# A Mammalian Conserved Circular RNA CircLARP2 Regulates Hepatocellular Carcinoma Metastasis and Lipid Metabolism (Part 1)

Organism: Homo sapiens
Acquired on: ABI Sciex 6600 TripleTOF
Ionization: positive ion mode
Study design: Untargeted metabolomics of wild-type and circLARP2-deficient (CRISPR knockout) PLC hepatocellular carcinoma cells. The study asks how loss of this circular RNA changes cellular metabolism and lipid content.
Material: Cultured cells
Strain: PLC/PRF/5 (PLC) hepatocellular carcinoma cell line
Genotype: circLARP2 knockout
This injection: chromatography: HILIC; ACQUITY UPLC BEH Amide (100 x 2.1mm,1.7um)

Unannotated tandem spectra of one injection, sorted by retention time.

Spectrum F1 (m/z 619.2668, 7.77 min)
**strong, >20%** 70.0637, 104.0516, 346.0205, 391.1974, 453.5526, 485.5664, 485.8947, 489.2768, 504.2883, 517.9296

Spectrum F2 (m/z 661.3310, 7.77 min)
**strong, >20%** 70.0625, 84.0370, 86.0599, 86.0964, 129.1027, 136.0646, 136.0760, 348.0807, 450.0013, 638.7313

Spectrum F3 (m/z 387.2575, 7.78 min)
**strong, >20%** 70.0625, 84.0795, 113.0328, 175.1133, 176.9909, 197.1627, 225.1508, 243.1692, 272.1609, 289.0222

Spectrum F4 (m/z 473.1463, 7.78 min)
**weak, <5%** 225.0875, 253.0361
**medium, 5-20%** 123.0505, 226.0774, 243.1013, 353.0902, 353.1140, 358.1144, 455.1339
**strong, >20%** 473.1461

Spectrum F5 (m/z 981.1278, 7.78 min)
**medium, 5-20%** 152.0455, 343.2239, 444.0679, 652.0789, 716.0447, 846.0399
**strong, >20%** 636.0880, 636.1270, 830.0853, 981.1414

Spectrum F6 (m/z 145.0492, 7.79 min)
**strong, >20%** 72.0811

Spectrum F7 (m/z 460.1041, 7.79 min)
**strong, >20%** 130.0480, 145.0598, 184.0650, 187.0627, 189.0553, 223.0639, 253.0963, 285.0581, 298.0356, 298.0598

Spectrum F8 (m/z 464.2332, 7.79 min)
**medium, 5-20%** 84.0408, 147.1132, 204.0889, 209.0918, 243.1428, 244.1386
**strong, >20%** 126.0536, 129.1042, 226.1259, 261.1629

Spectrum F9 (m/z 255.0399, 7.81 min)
**strong, >20%** 70.0613, 84.0794, 110.0749, 111.0545, 123.0489, 123.0645, 139.0475

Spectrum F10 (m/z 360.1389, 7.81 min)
**strong, >20%** 59.0625, 70.0660, 84.0433, 84.0833, 85.0823, 116.0647, 185.0864, 232.1005, 245.1210, 245.1606

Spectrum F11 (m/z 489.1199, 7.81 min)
**strong, >20%** 136.0546, 212.0423, 213.0400, 226.0794, 243.1121, 259.0598, 264.0321, 264.0458, 360.0661, 489.1210

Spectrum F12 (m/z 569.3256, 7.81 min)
**medium, 5-20%** 147.1064, 197.1271, 227.0989, 325.2066, 325.2345, 370.8542
**strong, >20%** 70.0660, 343.2341, 423.2196, 555.7831

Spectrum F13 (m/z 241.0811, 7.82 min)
**strong, >20%** 74.0074, 74.0243, 84.0394, 97.0743, 98.9734, 104.9925, 110.9849, 112.0146, 120.0065, 122.0269

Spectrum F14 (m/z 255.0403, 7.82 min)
**strong, >20%** 69.0347, 78.0318, 84.0781, 122.0253, 139.0524, 255.0404

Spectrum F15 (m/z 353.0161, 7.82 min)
**strong, >20%** 60.0407, 84.0833, 110.0616, 120.9612, 169.0633, 184.0573, 184.0783, 191.0447, 209.0409, 255.0314

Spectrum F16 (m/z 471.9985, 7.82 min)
**medium, 5-20%** 102.0587
**strong, >20%** 70.0624, 72.0799, 136.0578, 142.9451, 212.0545, 222.9085, 222.9295, 336.9369, 455.2295

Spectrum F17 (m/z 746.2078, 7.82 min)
**medium, 5-20%** 743.8872
**strong, >20%** 746.2040

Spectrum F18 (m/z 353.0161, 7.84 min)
**medium, 5-20%** 72.0775, 84.0820, 112.0236, 120.9598, 120.9721, 124.0454, 169.0616, 187.1050, 198.0258
**strong, >20%** 255.0338

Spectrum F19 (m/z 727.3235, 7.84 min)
**medium, 5-20%** 70.0648, 221.0808, 226.1175, 426.2171, 536.2109, 536.2435, 580.3213, 721.3412, 725.0219
**strong, >20%** 727.3280

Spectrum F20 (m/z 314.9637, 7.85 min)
**strong, >20%** 84.0433, 107.0122, 119.0034, 120.9690, 182.9153, 186.9646, 186.9819, 198.9820, 266.9514, 314.9646

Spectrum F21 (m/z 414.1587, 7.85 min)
**strong, >20%** 70.0625, 110.0690, 129.1026, 144.0612, 156.0797, 186.0684, 246.0878, 246.0966, 264.1051, 267.1006

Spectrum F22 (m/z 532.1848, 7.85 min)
**strong, >20%** 70.0648, 97.0300, 106.0535, 133.0570, 136.0628, 148.0640, 184.0803, 211.0572, 232.0748, 268.1121

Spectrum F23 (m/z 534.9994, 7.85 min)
**medium, 5-20%** 99.0391, 104.0558, 112.0474, 127.0353, 145.0428, 243.0266, 275.0080, 292.9652, 292.9893
**strong, >20%** 176.9982

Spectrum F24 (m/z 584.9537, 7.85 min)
**weak, <5%** 370.9814
**medium, 5-20%** 274.9731
**strong, >20%** 176.9926, 292.9772

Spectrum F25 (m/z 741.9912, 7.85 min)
**medium, 5-20%** 70.0625, 101.0702, 169.0908, 176.9889, 296.9521, 314.9521, 314.9771, 585.1652
**strong, >20%** 450.0157, 450.0456

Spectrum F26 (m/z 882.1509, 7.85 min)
**medium, 5-20%** 245.1188, 258.1287, 314.9671, 373.1824, 413.7621
**strong, >20%** 217.1391, 633.3404, 746.4268, 879.4665, 882.1523

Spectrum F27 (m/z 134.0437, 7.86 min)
**strong, >20%** 88.0197

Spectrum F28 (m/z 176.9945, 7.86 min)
**weak, <5%** 51.0276
**medium, 5-20%** 41.0383, 50.0168, 51.0196, 69.0312, 80.9736, 158.9756, 158.9933
**strong, >20%** 97.0314, 98.9832

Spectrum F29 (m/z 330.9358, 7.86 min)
**medium, 5-20%** 140.0135, 215.0424, 215.0588, 233.0605
**strong, >20%** 84.0433, 112.0206, 114.0359, 125.0663, 130.0287, 169.0579

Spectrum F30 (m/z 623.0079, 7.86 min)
**weak, <5%** 70.0601, 114.0359, 187.0530, 330.0085
**medium, 5-20%** 130.0351, 169.0615, 330.9384
**strong, >20%** 215.0444, 233.0541, 331.0381
